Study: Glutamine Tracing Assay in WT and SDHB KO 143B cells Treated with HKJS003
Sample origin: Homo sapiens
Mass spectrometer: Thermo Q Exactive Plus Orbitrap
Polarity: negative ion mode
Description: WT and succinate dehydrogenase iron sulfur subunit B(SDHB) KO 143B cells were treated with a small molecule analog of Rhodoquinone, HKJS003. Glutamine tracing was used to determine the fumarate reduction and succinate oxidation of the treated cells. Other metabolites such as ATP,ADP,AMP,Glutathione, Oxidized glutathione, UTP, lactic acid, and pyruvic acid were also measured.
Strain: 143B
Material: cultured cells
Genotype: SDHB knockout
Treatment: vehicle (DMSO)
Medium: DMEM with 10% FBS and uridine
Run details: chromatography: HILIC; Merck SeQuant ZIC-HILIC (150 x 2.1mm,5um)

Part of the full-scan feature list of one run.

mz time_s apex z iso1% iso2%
85.998 8 8.0e5 - - -
89.023 8 4.4e5 - - -
93.033 14 5.3e5 - - -
105.988 18 1.3e6 - - -
85.998 24 1.1e6 - - -
166.053 26 8.0e5 - - -
75.007 27 4.7e5 - - -
89.023 27 4.5e5 - - -
157.122 33 2.0e6 - - -
132.056 34 1.0e6 - - -
75.007 37 4.5e5 - - -
166.053 43 7.9e5 - - -
106.040 47 5.7e6 - - -
132.056 47 1.1e6 - - -
75.007 49 4.6e5 - - -
116.927 55 1.3e6 - - -
107.035 61 1.6e6 - - -
106.040 62 4.5e6 1 5 -
132.056 62 8.7e5 - - -
166.053 62 8.3e5 - - -
146.965 62 4.9e5 - - -
75.007 65 4.7e5 - - -
75.007 72 4.3e5 - - -
106.040 74 4.0e6 - - -
166.053 74 7.9e5 - - -
75.007 83 4.2e5 - - -
132.056 84 6.7e5 - - -
166.053 87 8.2e5 - - -
85.998 94 9.5e5 - - -
105.988 94 8.3e5 - - -
146.965 96 5.3e5 - - -
146.965 102 5.4e5 - - -
116.927 105 1.0e6 - - -
166.054 107 8.0e5 - - -
135.970 110 9.2e5 - - -
819.520 112 6.0e5 1 55 27
773.535 113 6.6e5 1 53 -
747.520 113 6.6e5 - - -
885.551 115 9.2e5 1 52 29
883.536 115 5.9e5 1 57 -
421.227 116 5.4e5 1 26 -
861.552 116 4.7e5 1 46 -
265.148 116 2.4e6 1 12 4
473.283 116 1.2e6 1 30 5
281.249 119 2.4e6 1 19 -
248.080 121 1.2e6 2 29 -
253.218 122 8.5e5 1 18 2
241.217 122 5.5e5 1 18 -
844.573 122 4.4e5 1 52 -
227.201 122 1.3e6 1 14 -
820.573 123 1.8e6 1 53 -
846.588 123 1.5e6 1 48 22
792.541 123 1.4e6 1 50 25
818.557 123 1.2e6 1 52 -
374.245 123 9.2e5 1 23 4
236.096 123 7.3e5 1 9 5
315.291 123 5.1e5 1 20 5
352.076 125 6.0e5 1 22 7
778.562 125 4.3e5 1 58 19
145.051 126 1.2e6 - - -
131.035 126 6.3e5 - - -
157.051 126 4.9e5 - - -
429.081 128 4.4e5 1 28 -
522.284 129 4.8e5 1 28 -
599.321 131 5.4e5 1 31 8
597.306 131 5.1e5 1 32 -
157.123 132 4.2e6 - - -
763.562 132 5.6e5 1 42 20
192.048 135 3.6e7 1 11 5
333.092 135 2.4e7 1 18 4
289.102 135 7.6e6 1 16 5
584.358 135 6.6e5 1 29 11
396.087 135 4.8e5 1 17 -
806.593 135 4.5e5 1 49 -
582.342 135 1.1e6 1 31 -
667.191 135 4.6e5 1 33 10
163.112 136 7.0e5 - - -
409.236 138 4.4e5 1 24 9
556.326 138 1.4e6 1 31 12
542.347 140 6.2e5 1 29 10
129.091 145 6.7e5 1 9 -
285.126 149 6.6e5 1 14 -
129.055 151 2.5e7 1 7 1
166.054 151 8.0e5 - - -
115.075 151 7.0e5 1 8 -
236.092 151 1.1e6 1 12 -
526.166 151 8.6e5 1 30 -
202.108 152 1.3e6 - - -
106.040 155 7.6e6 - - -
132.056 157 1.7e6 1 8 -
145.051 157 1.5e6 1 8 3
166.053 157 9.2e5 - - -
131.035 157 8.2e5 - - -
118.040 157 6.4e5 - - -
130.040 157 6.1e5 1 8 -
157.051 157 6.1e5 1 8 -
121.051 157 5.4e5 - - -
163.062 157 4.6e5 - - -
107.035 158 3.2e6 1 4 -
83.024 158 2.1e6 1 4 -
91.029 158 9.8e5 - - -
134.035 158 7.1e5 1 8 -
92.024 158 7.0e5 - - -
171.067 158 6.5e5 1 7 -
105.045 158 5.3e5 - - -
133.051 158 5.2e5 - - -
122.035 158 5.1e5 - - -
159.067 158 4.9e5 - - -
136.051 158 4.8e5 - - -
186.078 158 4.6e5 - - -
89.023 163 4.6e5 - - -
106.040 168 5.8e6 - - -
166.053 168 9.1e5 - - -
157.123 170 1.9e6 - - -
192.066 170 5.0e5 - - -
115.039 176 1.8e6 1 6 -
89.023 176 4.7e5 - - -
166.053 182 8.6e5 - - -
93.033 182 5.4e5 - - -
134.046 185 5.6e5 1 6 9
146.965 186 4.2e5 - - -
190.054 192 1.4e6 - - -
157.123 193 1.9e6 - - -
129.091 198 4.4e5 - - -
106.040 199 5.5e6 - - -
353.049 199 3.4e6 1 21 2
176.038 204 4.4e5 - - -
106.040 209 6.0e6 - - -
454.112 211 9.6e5 1 23 -
106.040 214 5.8e6 - - -
166.054 214 9.1e5 - - -
132.056 215 1.3e6 - - -
89.023 215 4.7e5 - - -
226.552 215 4.7e5 - - -
183.066 217 5.9e5 1 10 -
106.040 220 5.6e6 - - -
166.053 220 9.9e5 - - -
106.040 230 6.1e6 - - -
168.066 233 1.7e6 1 8 -
129.091 237 4.5e5 - - -
106.040 243 8.0e6 - - -
132.056 243 1.7e6 - - -
105.045 243 5.4e5 1 12 -
111.019 246 5.9e6 1 5 1
87.007 259 1.6e6 1 4 -
220.101 263 8.1e5 - - -
88.039 266 5.1e5 - - -
93.033 268 5.2e5 1 8 -
146.081 271 4.9e5 - - -
459.197 271 4.6e5 1 22 4
218.103 272 4.0e7 1 10 -
437.215 272 1.9e6 1 21 4
281.099 272 1.4e6 1 10 -
322.077 272 4.6e5 1 11 -
307.113 276 7.2e5 1 18 -
240.085 277 6.3e5 - - -
106.040 278 1.1e7 - - -
130.040 278 1.0e6 - - -
105.045 278 7.6e5 1 7 -
136.051 278 6.3e5 - - -
157.122 279 2.1e6 - - -
88.039 279 6.5e5 - - -
129.091 279 5.3e5 - - -
166.053 281 9.6e5 - - -
130.050 282 4.5e5 - - -
112.050 285 8.0e5 1 5 -
136.051 285 5.1e5 - - -
181.050 286 1.6e6 1 11 -
462.174 288 6.8e5 1 22 -
190.072 291 1.3e6 - - -
111.019 294 3.7e6 1 4 -
165.074 294 2.9e6 1 4 -
147.044 294 1.0e6 1 11 45
279.039 294 9.2e5 - - -
99.019 294 5.6e5 - - -
108.019 294 4.7e5 - - -
243.062 294 6.9e6 1 10 -
408.142 294 2.3e6 1 20 3
555.239 294 4.4e5 - - -
164.071 295 2.9e7 1 1 -
107.035 295 6.3e6 1 4 -
83.024 295 3.2e6 1 3 -
132.056 295 3.2e6 1 8 -
109.040 295 3.0e6 1 7 -
145.051 295 2.9e6 1 8 3
131.035 295 1.9e6 1 7 -
91.029 295 1.7e6 1 5 -
157.051 295 1.3e6 1 8 -
118.040 295 1.3e6 1 7 -
120.056 295 1.2e6 1 5 -
171.067 295 1.2e6 1 7 -
92.024 295 1.2e6 - - -
134.035 295 1.2e6 1 8 -
130.040 295 1.2e6 1 7 12
148.051 295 1.1e6 1 9 -
105.045 295 1.1e6 - - -
122.035 295 1.0e6 - - -
136.051 295 9.9e5 - - -
163.062 295 9.4e5 - - -
133.051 295 9.1e5 - - -
121.051 295 9.1e5 - - -
107.043 295 9.0e5 - - -
186.078 295 8.4e5 - - -
159.067 295 8.4e5 1 9 -
123.055 295 8.0e5 - - -
124.051 295 7.9e5 - - -
150.066 295 7.6e5 1 6 -
90.008 295 7.1e5 - - -
80.964 295 7.1e5 - - -
147.067 295 6.7e5 - - -
175.062 295 6.7e5 - - -
162.066 295 5.9e5 - - -
198.078 295 5.9e5 - - -
95.024 295 5.6e5 - - -
110.035 295 5.5e5 - - -
81.044 295 5.4e5 - - -
189.078 295 5.2e5 - - -
172.062 295 5.1e5 - - -
93.008 295 4.8e5 - - -
144.056 295 4.7e5 - - -
177.077 295 4.7e5 - - -
202.073 295 4.4e5 - - -
146.071 295 4.4e5 - - -
75.007 295 4.3e5 - - -
160.051 295 4.2e5 - - -
216.088 295 4.1e5 - - -
173.082 295 4.1e5 - - -
306.058 296 4.1e6 1 10 -
135.970 296 1.1e6 - - -
89.023 299 2.7e6 - - -
107.035 304 2.2e6 - - -
136.051 305 5.9e5 - - -
132.056 306 2.0e6 - - -
89.023 308 7.3e7 - - -
76.969 309 6.3e5 - - -
160.061 309 4.3e5 - - -
187.041 314 6.5e6 1 7 1
130.086 314 3.3e6 - - -
186.045 314 1.7e6 1 7 26
87.007 314 5.4e5 - - -
89.023 315 1.2e8 1 3 1
132.056 315 1.9e6 - - -
166.053 315 1.1e6 - - -
92.033 317 4.7e5 - - -
76.969 318 6.8e5 - - -
146.965 321 1.3e6 - - -
93.033 321 5.1e5 - - -
89.023 322 9.6e7 - - -
131.089 322 1.8e6 - - -
130.086 325 3.3e7 - - -
157.122 327 2.0e6 - - -
80.964 328 6.9e5 - - -
131.090 329 2.0e6 - - -
166.053 331 9.6e5 - - -
133.045 334 5.1e5 - - -
89.023 335 1.3e7 - - -
224.094 337 5.4e6 - - -
157.122 338 1.9e6 - - -
133.051 338 1.7e6 1 6 -
106.040 339 9.2e6 - - -
132.056 339 2.0e6 - - -
136.050 339 6.0e5 - - -
134.048 341 1.9e7 - - -
128.034 341 8.2e6 1 6 9
131.090 341 2.1e6 - - -
133.051 342 1.7e6 1 8 -
133.045 342 7.9e5 - - -
131.083 344 6.3e6 1 7 -
148.043 344 4.3e6 - - -
208.028 347 1.5e6 1 6 5
148.043 349 6.8e6 - - -
166.053 351 9.5e5 - - -
106.040 352 8.6e6 - - -
89.023 352 8.1e6 - - -
203.082 352 4.7e6 1 12 -
194.083 352 1.5e6 - - -
149.046 352 6.2e5 - - -
121.051 354 7.0e5 - - -
136.051 354 6.3e5 1 8 -
107.035 357 2.6e6 - - -
76.969 357 6.8e5 - - -
146.045 360 6.0e6 1 6 -
106.040 362 9.6e6 - - -
116.034 362 6.1e5 - - -
166.053 364 1.1e6 - - -
98.023 364 6.7e5 - - -
106.040 367 8.9e6 - - -
115.075 367 5.3e5 - - -
131.035 374 1.8e6 1 7 18
157.051 374 1.3e6 1 8 -
118.040 374 1.3e6 1 9 -
120.056 374 1.2e6 1 6 5
171.067 374 1.2e6 1 11 -
130.040 374 1.2e6 1 9 10
186.078 374 8.2e5 - - -
123.055 374 7.2e5 1 6 -
175.062 374 6.7e5 - - -
147.067 374 6.5e5 - - -
162.066 374 6.1e5 - - -
144.056 374 5.5e5 - - -
198.078 374 5.3e5 - - -
172.062 374 5.1e5 - - -
121.040 374 4.7e5 - - -
213.089 374 4.2e5 - - -
160.051 374 4.1e5 - - -
107.035 375 5.9e6 1 4 -
132.056 375 3.1e6 1 8 2
109.040 375 2.8e6 1 6 -
145.051 375 2.7e6 1 8 -
83.024 375 2.4e6 1 4 -
91.029 375 1.5e6 1 6 4
148.051 375 1.2e6 1 8 -
82.029 375 1.1e6 - - -
134.035 375 1.0e6 - - -
92.024 375 1.0e6 1 5 19
121.051 375 9.2e5 1 7 -
122.035 375 9.1e5 1 6 7
105.045 375 9.1e5 1 7 82
159.067 375 8.8e5 1 10 -
163.062 375 8.5e5 - - -
136.051 375 8.5e5 - - -
150.066 375 7.3e5 1 7 -
82.040 375 6.2e5 - - -
124.051 375 6.1e5 - - -
90.008 375 5.9e5 - - -
81.044 375 5.8e5 - - -
95.024 375 4.8e5 - - -
110.035 375 4.6e5 - - -
93.008 375 4.6e5 - - -
108.019 375 4.4e5 - - -
177.077 375 4.2e5 - - -
166.053 377 1.1e6 1 11 -
189.078 377 4.7e5 - - -
243.062 378 5.8e5 1 9 2
89.023 386 4.9e6 - - -
151.025 387 2.0e6 1 7 -
166.053 387 1.0e6 - - -
106.040 389 9.3e6 - - -
76.969 389 7.6e5 - - -
116.071 393 2.1e7 1 6 -
117.068 393 1.7e6 1 6 -
82.029 393 9.0e5 - - -
132.056 394 2.8e6 - - -
172.957 394 1.1e6 - - -
94.979 396 4.4e6 - - -
99.019 397 4.7e5 - - -
119.072 400 4.6e5 - - -
89.023 401 4.3e6 - - -
157.122 403 2.1e6 - - -
91.029 403 1.1e6 - - -
106.040 404 9.8e6 - - -
120.069 407 1.2e6 - - -
114.055 409 3.3e6 1 7 2
119.072 409 1.4e6 - - -
91.029 409 7.6e5 - - -
180.066 410 2.7e7 1 10 1
383.123 410 4.4e6 1 18 3
89.023 410 4.2e6 - - -
354.032 410 1.5e6 1 13 2
202.048 410 1.3e6 - - -
265.044 410 1.1e6 1 9 -
212.023 410 8.8e5 1 5 -
115.039 410 5.6e5 - - -
136.050 410 4.9e5 - - -
399.097 410 6.0e5 1 20 9
586.180 410 4.7e5 1 29 6
129.091 412 5.4e5 1 11 -
93.033 413 5.4e5 - - -
405.105 414 4.9e5 - - -
135.044 422 4.8e5 - - -
136.051 423 5.0e5 - - -
132.056 425 1.7e6 - - -
76.969 426 7.3e5 - - -
242.052 429 4.2e5 - - -
91.029 430 1.2e6 - - -
136.051 430 8.3e5 1 5 -
76.969 435 6.7e5 - - -
132.056 436 2.4e6 - - -
323.079 436 7.7e5 1 13 4
92.927 438 8.6e5 - - -
367.105 439 1.3e6 - - -
135.029 440 6.6e6 1 5 -
179.055 440 1.4e6 1 10 -
134.894 440 8.8e5 - - -
258.982 440 4.4e5 1 8 93
215.032 442 2.0e7 1 7 35
80.916 442 7.2e5 - - -
167.020 443 8.8e6 1 5 -
319.007 443 9.6e5 1 18 -
361.008 443 7.8e5 1 13 5
78.918 443 6.5e5 - - -
282.034 444 5.1e5 - - -
197.807 445 9.0e5 1 10 42
195.810 445 7.2e5 - - -
160.841 445 7.0e5 - - -
162.838 445 6.3e5 - - -
283.030 445 2.1e6 1 4 3
208.934 446 3.5e6 - - -
163.839 446 1.8e6 - - -
165.837 446 1.8e6 - - -
